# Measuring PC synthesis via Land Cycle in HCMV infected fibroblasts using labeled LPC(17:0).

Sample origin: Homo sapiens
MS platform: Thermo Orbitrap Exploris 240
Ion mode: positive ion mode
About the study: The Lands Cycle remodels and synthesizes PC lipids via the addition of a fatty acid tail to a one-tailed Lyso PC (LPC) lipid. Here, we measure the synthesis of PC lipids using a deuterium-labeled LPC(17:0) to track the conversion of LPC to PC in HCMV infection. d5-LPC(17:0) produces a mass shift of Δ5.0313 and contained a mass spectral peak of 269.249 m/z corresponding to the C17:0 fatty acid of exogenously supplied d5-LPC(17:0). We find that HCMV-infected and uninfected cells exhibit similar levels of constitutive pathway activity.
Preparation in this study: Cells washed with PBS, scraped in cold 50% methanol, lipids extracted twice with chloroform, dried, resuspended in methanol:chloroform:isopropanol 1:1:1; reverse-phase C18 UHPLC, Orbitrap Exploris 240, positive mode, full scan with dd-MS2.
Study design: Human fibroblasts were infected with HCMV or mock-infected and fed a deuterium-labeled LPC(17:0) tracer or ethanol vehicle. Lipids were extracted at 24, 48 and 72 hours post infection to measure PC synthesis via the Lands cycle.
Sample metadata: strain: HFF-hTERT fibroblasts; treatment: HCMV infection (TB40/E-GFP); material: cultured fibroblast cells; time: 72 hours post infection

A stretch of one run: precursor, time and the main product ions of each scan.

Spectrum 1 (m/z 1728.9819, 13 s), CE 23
strong (>30%): 1699.5273 399.6554 1624.1310 162.2963 220.7590 156.8594 210.3050 306.0748

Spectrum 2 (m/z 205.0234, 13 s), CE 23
strong (>30%): 205.0233
medium (5-30%): 88.9781 49.0789

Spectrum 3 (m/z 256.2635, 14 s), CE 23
strong (>30%): 256.2634
weak (<5%): 104.0927

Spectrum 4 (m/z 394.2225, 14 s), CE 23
strong (>30%): 202.0891 195.8429 62.0034 317.2502 175.1617 123.1067 101.0673 380.6759

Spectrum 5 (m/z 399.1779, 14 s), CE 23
strong (>30%): 399.1776
medium (5-30%): 202.0777
weak (<5%): 319.8103 279.2807 76.8942 274.0778 375.3417 148.9097 282.0467 273.0454 212.1650

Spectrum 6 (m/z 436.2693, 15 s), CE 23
strong (>30%): 202.0781 228.9594
medium (5-30%): 69.9058 427.0623 97.9865 85.0457 105.8862

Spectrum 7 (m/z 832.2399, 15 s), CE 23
strong (>30%): 355.0704
medium (5-30%): 202.0780 221.0851 299.0623 415.0370 429.0894 281.0518 350.9203 326.2900 105.9725

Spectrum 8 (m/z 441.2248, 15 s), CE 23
strong (>30%): 441.2244
medium (5-30%): 202.0782 228.9709
weak (<5%): 228.9594 341.8907 401.0942 54.0175 76.9936 268.1053 70.9014 65.0765

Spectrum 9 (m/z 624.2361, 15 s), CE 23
strong (>30%): 202.0780
medium (5-30%): 409.1092 132.1359 233.2624

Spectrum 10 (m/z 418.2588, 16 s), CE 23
strong (>30%): 202.0778
medium (5-30%): 280.2604 133.0946 228.9603 329.0101 162.0904 232.2457

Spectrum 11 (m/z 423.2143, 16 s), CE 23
strong (>30%): 423.2140 202.0775
medium (5-30%): 228.9641 66.0558 76.9390
weak (<5%): 327.7409

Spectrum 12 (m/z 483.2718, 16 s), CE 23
strong (>30%): 202.0782 203.0842
medium (5-30%): 62.9947 252.1130 69.0847

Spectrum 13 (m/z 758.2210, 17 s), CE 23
strong (>30%): 299.0614 429.0893 503.1071 415.0366 355.0695 359.0290 281.0509
medium (5-30%): 221.0846 225.0433 341.0178 149.0451 239.0959 228.9618 167.0557

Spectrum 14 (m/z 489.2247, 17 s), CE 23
strong (>30%): 489.2249
medium (5-30%): 288.9708 228.9613 394.3019 144.0213 146.9232 86.0789 66.0890 69.8911 376.0589 99.9914
weak (<5%): 460.9974

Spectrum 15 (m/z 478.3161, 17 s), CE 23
strong (>30%): 118.8811 64.0130 313.7126 236.0652 413.2669 66.0588 446.1871 243.1842 129.0399

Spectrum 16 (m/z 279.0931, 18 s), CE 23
strong (>30%): 279.0932
medium (5-30%): 202.0890 242.0623 65.0547 212.2496
weak (<5%): 78.9509 126.0127

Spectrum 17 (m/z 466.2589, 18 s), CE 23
strong (>30%): 228.9693 58.0275 276.8242 248.8431 191.9372 73.0518

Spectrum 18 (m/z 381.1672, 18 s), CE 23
strong (>30%): 381.1667
medium (5-30%): 68.0819 349.7690 57.0869 163.9684
weak (<5%): 57.0851

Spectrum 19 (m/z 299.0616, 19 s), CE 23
strong (>30%): 299.0617 225.1283 262.8326 164.8273 120.0151 279.0008 72.0172 172.8799 97.0758 164.0968

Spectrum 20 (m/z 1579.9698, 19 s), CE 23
strong (>30%): 202.0890 228.9628 193.2233 740.2466 1386.8109 681.1880 1482.2446 476.3946 156.4194 851.4929 605.7274 150.1403

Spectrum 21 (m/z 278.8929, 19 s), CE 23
strong (>30%): 213.4368 226.9884 118.3517 118.5424 54.2830 57.6300 176.2706 50.5531

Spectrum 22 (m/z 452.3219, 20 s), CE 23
strong (>30%): 396.0158 137.8442 229.1809 227.2227 127.9234 62.8845 64.0453 188.0796

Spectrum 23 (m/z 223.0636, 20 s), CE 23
strong (>30%): 223.0628
medium (5-30%): 93.0287 116.1446 160.0247 191.0932

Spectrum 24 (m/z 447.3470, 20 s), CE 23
strong (>30%): 228.9634 104.0518 122.0956 89.9062 80.0268

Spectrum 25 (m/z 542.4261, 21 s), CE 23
strong (>30%): 202.0889 133.8216 62.0425 496.3728 137.0526

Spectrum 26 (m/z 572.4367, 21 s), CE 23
strong (>30%): 228.9622 424.1442 86.9486 133.0214 548.8339 67.0990 162.9020

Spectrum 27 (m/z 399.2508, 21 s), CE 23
strong (>30%): 228.9675 97.8601 61.0866

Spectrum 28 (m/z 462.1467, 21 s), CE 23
strong (>30%): 202.0890 228.9639 165.9115 209.1567 402.7745 138.1176 52.0828 82.9299

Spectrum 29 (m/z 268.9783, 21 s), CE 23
strong (>30%): 100.0587 130.1553 91.0533 101.9156 84.1083 86.1226 90.0447

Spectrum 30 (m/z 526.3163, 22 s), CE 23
strong (>30%): 228.9710 228.9593 57.3969 162.7324 82.6770 57.1251 78.3453 485.8258 119.4454 62.5219 77.8153 75.8159 80.1254
